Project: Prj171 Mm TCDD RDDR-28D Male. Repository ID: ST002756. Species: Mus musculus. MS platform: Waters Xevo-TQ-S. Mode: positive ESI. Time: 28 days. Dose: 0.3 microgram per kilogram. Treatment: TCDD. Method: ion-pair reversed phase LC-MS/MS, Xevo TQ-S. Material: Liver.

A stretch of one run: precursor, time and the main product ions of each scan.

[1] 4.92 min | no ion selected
top (>50%): 150.1000 | high (20-50%): 156.1000	194.0000

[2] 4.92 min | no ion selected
top (>50%): 150.1000	194.0000 | high (20-50%): 156.1000 | mid (5-20%): 208.0000

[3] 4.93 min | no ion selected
top (>50%): 150.1000	156.1000 | high (20-50%): 194.0000 | mid (5-20%): 208.0000

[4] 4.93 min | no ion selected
top (>50%): 150.1000	194.0000 | high (20-50%): 156.1000	208.0000

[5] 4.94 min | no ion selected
top (>50%): 150.1000	156.1000	194.0000	208.0000

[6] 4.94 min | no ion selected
top (>50%): 150.1000	156.1000	194.0000 | high (20-50%): 208.0000

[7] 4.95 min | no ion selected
top (>50%): 150.1000	156.1000	194.0000 | high (20-50%): 208.0000

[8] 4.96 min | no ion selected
top (>50%): 150.1000	208.0000 | high (20-50%): 156.1000	194.0000

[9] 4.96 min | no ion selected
top (>50%): 150.1000	156.1000 | high (20-50%): 194.0000	208.0000

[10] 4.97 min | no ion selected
top (>50%): 150.1000	156.1000	194.0000 | mid (5-20%): 208.0000

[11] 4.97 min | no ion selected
top (>50%): 150.1000	156.1000 | high (20-50%): 194.0000	208.0000

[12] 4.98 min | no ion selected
top (>50%): 150.1000	156.1000 | high (20-50%): 194.0000 | mid (5-20%): 208.0000
